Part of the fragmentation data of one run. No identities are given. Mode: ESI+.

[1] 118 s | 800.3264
BEGIN PEAKS
MZ 280.096, rel_int 1.00
MZ 283.105, rel_int 0.04
MZ 410.154, rel_int 0.10
MZ 540.213, rel_int 0.20
END PEAKS

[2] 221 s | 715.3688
BEGIN PEAKS
MZ 249.091, rel_int 0.05
MZ 295.096, rel_int 1.00
MZ 313.107, rel_int 0.93
MZ 331.117, rel_int 0.33
MZ 505.232, rel_int 0.60
MZ 523.243, rel_int 0.15
END PEAKS

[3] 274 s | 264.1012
BEGIN PEAKS
MZ 70.065, rel_int 0.08
MZ 120.081, rel_int 0.05
MZ 160.051, rel_int 0.10
MZ 217.076, rel_int 0.08
MZ 262.097, rel_int 0.20
MZ 264.102, rel_int 1.00
END PEAKS

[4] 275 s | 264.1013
BEGIN PEAKS
MZ 120.081, rel_int 0.10
MZ 160.053, rel_int 0.07
MZ 217.075, rel_int 0.10
MZ 262.097, rel_int 0.29
MZ 264.102, rel_int 1.00
END PEAKS

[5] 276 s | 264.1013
BEGIN PEAKS
MZ 91.054, rel_int 0.07
MZ 151.046, rel_int 0.08
MZ 217.076, rel_int 0.13
MZ 262.098, rel_int 0.53
MZ 264.101, rel_int 1.00
END PEAKS

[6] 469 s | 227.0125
BEGIN PEAKS
MZ 144.080, rel_int 0.22
MZ 156.067, rel_int 0.04
MZ 173.083, rel_int 1.00
MZ 186.091, rel_int 0.07
MZ 191.037, rel_int 0.04
END PEAKS

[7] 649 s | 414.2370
BEGIN PEAKS
MZ 91.055, rel_int 0.03
MZ 119.085, rel_int 0.53
MZ 396.226, rel_int 0.23
MZ 414.236, rel_int 1.00
END PEAKS

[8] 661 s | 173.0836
BEGIN PEAKS
MZ 117.070, rel_int 0.05
MZ 130.065, rel_int 0.19
MZ 144.081, rel_int 0.98
MZ 173.083, rel_int 1.00
END PEAKS

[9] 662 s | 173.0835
BEGIN PEAKS
MZ 103.055, rel_int 0.04
MZ 117.070, rel_int 0.05
MZ 130.065, rel_int 0.15
MZ 144.081, rel_int 0.83
MZ 173.083, rel_int 1.00
END PEAKS

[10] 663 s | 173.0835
BEGIN PEAKS
MZ 91.054, rel_int 0.03
MZ 117.069, rel_int 0.04
MZ 130.065, rel_int 0.17
MZ 144.081, rel_int 0.86
MZ 173.083, rel_int 1.00
END PEAKS

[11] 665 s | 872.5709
BEGIN PEAKS
MZ 306.183, rel_int 1.00
MZ 307.186, rel_int 0.18
MZ 324.194, rel_int 0.03
MZ 589.376, rel_int 0.18
END PEAKS

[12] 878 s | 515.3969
BEGIN PEAKS
MZ 71.085, rel_int 0.03
MZ 95.085, rel_int 0.05
MZ 112.028, rel_int 0.32
MZ 121.033, rel_int 0.03
MZ 131.002, rel_int 0.15
MZ 223.048, rel_int 0.25
MZ 231.143, rel_int 0.46
MZ 295.194, rel_int 0.21
MZ 313.206, rel_int 0.14
MZ 331.215, rel_int 0.07
MZ 350.258, rel_int 1.00
MZ 387.242, rel_int 0.20
MZ 515.395, rel_int 0.37
END PEAKS

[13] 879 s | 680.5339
BEGIN PEAKS
MZ 231.143, rel_int 0.12
MZ 350.258, rel_int 0.78
MZ 353.266, rel_int 1.00
MZ 387.242, rel_int 0.03
MZ 515.396, rel_int 0.34
END PEAKS

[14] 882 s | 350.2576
BEGIN PEAKS
MZ 95.085, rel_int 0.04
MZ 112.028, rel_int 0.24
MZ 131.001, rel_int 0.49
MZ 231.143, rel_int 0.13
MZ 295.194, rel_int 0.35
MZ 313.205, rel_int 0.23
MZ 350.257, rel_int 1.00
END PEAKS

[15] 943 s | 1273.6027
BEGIN PEAKS
MZ 525.180, rel_int 0.02
MZ 581.243, rel_int 0.41
MZ 637.305, rel_int 1.00
MZ 1273.604, rel_int 0.42
END PEAKS

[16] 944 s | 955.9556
BEGIN PEAKS
MZ 525.179, rel_int 0.02
MZ 581.243, rel_int 0.29
MZ 637.306, rel_int 1.00
END PEAKS

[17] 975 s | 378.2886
BEGIN PEAKS
MZ 95.085, rel_int 0.06
MZ 131.001, rel_int 0.28
MZ 223.049, rel_int 0.09
MZ 323.226, rel_int 0.31
MZ 378.289, rel_int 1.00
END PEAKS

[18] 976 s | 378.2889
BEGIN PEAKS
MZ 85.102, rel_int 0.05
MZ 131.001, rel_int 0.29
MZ 223.050, rel_int 0.11
MZ 323.225, rel_int 0.23
MZ 378.288, rel_int 1.00
END PEAKS

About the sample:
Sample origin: Burkholderia ambifaria
Instrument: impact II
Sample: treatment: untreated control; extract: ethyl acetate; medium: LB; strain: HI4274; time: 48 h
Dataset: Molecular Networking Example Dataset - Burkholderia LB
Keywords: Burkholderia, ornibactin
